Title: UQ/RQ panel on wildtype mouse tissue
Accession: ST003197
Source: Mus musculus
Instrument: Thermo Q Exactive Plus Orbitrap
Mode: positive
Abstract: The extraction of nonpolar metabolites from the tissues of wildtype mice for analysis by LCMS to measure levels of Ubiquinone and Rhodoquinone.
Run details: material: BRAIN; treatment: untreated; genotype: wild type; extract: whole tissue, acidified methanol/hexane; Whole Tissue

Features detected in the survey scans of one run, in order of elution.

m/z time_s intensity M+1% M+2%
915.433 660 2.7e4 - -
798.570 660 5.5e4 - -
771.517 660 2.6e4 - -
850.486 660 4.4e4 - -
842.592 660 3.1e4 - -
760.294 661 3.9e4 - -
875.473 661 3.8e4 - -
823.449 661 3.0e4 - -
910.529 661 2.7e4 - -
771.495 661 3.4e4 - -
889.558 661 3.2e4 - -
849.472 661 2.5e4 - -
798.559 662 5.3e4 - -
910.542 662 3.3e4 - -
886.538 662 3.9e4 - -
816.582 662 4.7e4 - -
630.620 662 3.0e4 - -
770.517 662 5.7e4 - -
717.539 662 4.5e4 - -
851.476 662 3.0e4 - -
879.562 662 2.8e4 - -
760.295 663 4.1e4 - -
847.462 663 2.9e4 - -
866.489 663 2.5e4 - -
822.586 663 2.9e4 - -
866.512 664 2.4e4 - -
816.558 664 4.3e4 - -
891.451 664 3.4e4 - -
842.586 664 3.5e4 - -
846.479 664 2.5e4 - -
818.549 665 4.4e4 - -
910.547 665 3.0e4 - -
717.534 665 4.7e4 - -
944.477 665 2.7e4 - -
816.579 666 5.1e4 - -
878.577 666 4.9e4 - -
848.472 666 2.5e4 - -
850.485 666 4.8e4 - -
818.550 666 4.9e4 - -
816.559 666 4.7e4 - -
845.559 666 3.3e4 - -
941.489 666 2.8e4 - -
795.569 666 2.7e4 - -
770.516 666 5.1e4 - -
760.295 666 3.9e4 - -
822.578 666 2.9e4 - -
852.480 666 3.7e4 - -
822.601 666 2.9e4 - -
771.517 667 2.5e4 - -
845.550 668 3.7e4 - -
851.467 668 3.4e4 - -
803.579 668 3.2e4 - -
795.563 668 2.6e4 - -
855.735 668 3.4e4 - -
829.544 668 2.9e4 - -
819.531 668 2.7e4 - -
773.574 668 6.2e4 - -
760.809 668 3.7e4 - -
771.518 668 3.1e4 - -
903.568 668 2.8e4 - -
863.501 669 4.0e4 - -
853.483 669 3.2e4 - -
800.526 669 2.9e4 - -
845.541 669 4.0e4 - -
818.535 669 5.5e4 - -
828.564 669 5.0e4 - -
864.538 669 2.6e4 - -
818.031 669 2.6e4 - -
851.484 669 3.1e4 - -
850.463 670 4.7e4 - -
876.557 670 5.2e4 - -
862.510 670 3.6e4 - -
855.726 670 3.3e4 - -
798.569 670 5.9e4 - -
828.540 670 5.1e4 - -
850.484 671 5.2e4 - -
798.557 671 6.9e4 - -
889.584 671 2.8e4 - -
630.632 671 2.8e4 - -
877.568 671 2.5e4 - -
717.528 671 3.8e4 - -
822.582 671 3.1e4 - -
770.518 672 5.4e4 - -
862.517 672 4.3e4 - -
821.596 672 4.3e4 - -
830.559 673 5.1e4 - -
816.561 673 4.2e4 - -
842.589 673 3.6e4 - -
855.729 673 3.2e4 - -
828.564 673 4.9e4 - -
760.296 673 4.1e4 - -
803.577 673 2.9e4 - -
911.563 673 2.7e4 - -
877.560 673 2.6e4 - -
818.552 674 5.1e4 - -
828.540 674 4.6e4 - -
771.515 674 2.7e4 - -
818.538 674 5.6e4 - -
853.471 674 2.8e4 - -
854.564 675 3.2e4 - -
911.552 675 2.7e4 75 -
798.562 675 6.0e4 - -
816.560 675 4.1e4 - -
893.472 675 2.5e4 - -
770.563 676 4.5e4 - -
816.580 676 5.0e4 - -
773.576 676 5.4e4 - -
854.588 676 3.9e4 - -
842.564 676 2.9e4 - -
798.546 677 6.4e4 54 -
770.518 677 5.2e4 44 -
845.539 677 3.6e4 - -
822.602 677 3.2e4 - -
863.509 677 2.7e4 - -
902.562 678 4.3e4 - -
821.594 678 3.7e4 - -
854.561 678 3.5e4 - -
877.568 678 2.6e4 - -
903.569 678 2.6e4 - -
773.594 679 5.8e4 - -
910.547 679 3.5e4 - -
851.466 679 3.3e4 - -
856.489 679 3.1e4 - -
850.459 679 5.4e4 - -
816.561 679 4.7e4 - -
803.571 680 4.0e4 - -
877.554 680 2.9e4 - -
717.548 680 3.1e4 - -
850.484 680 5.4e4 - -
718.547 680 4.7e4 - -
822.584 680 2.6e4 - -
883.519 680 3.9e4 - -
889.582 680 3.2e4 - -
773.579 680 5.5e4 - -
842.591 680 3.5e4 - -
854.561 681 3.5e4 - -
822.600 681 3.1e4 - -
630.632 681 3.0e4 - -
941.483 681 3.1e4 - -
857.761 681 2.8e4 - -
846.492 681 2.7e4 - -
773.591 681 5.8e4 - -
818.556 681 4.8e4 - -
842.565 681 2.8e4 - -
883.513 681 3.1e4 - -
890.449 682 6.7e4 - -
842.591 682 3.1e4 - -
846.482 682 2.7e4 - -
760.294 682 4.5e4 - -
717.541 682 3.4e4 - -
852.475 683 3.7e4 - -
863.515 683 2.7e4 - -
851.470 684 3.0e4 - -
862.519 684 4.2e4 - -
889.588 684 3.2e4 - -
831.534 684 2.4e4 - -
822.581 684 3.2e4 53 -
816.560 684 4.7e4 - -
630.631 684 2.6e4 - -
911.564 685 3.6e4 - -
902.593 685 4.0e4 - -
906.598 685 2.8e4 - -
873.641 686 2.5e4 - -
822.592 686 3.4e4 - -
818.565 686 4.5e4 - -
852.471 686 2.8e4 - -
893.467 687 2.9e4 - -
773.587 687 5.8e4 - -
877.558 687 3.1e4 - -
863.533 687 2.5e4 - -
851.489 687 2.5e4 - -
902.564 688 3.9e4 - -
831.555 688 2.6e4 - -
773.595 689 5.6e4 - -
717.543 689 2.8e4 - -
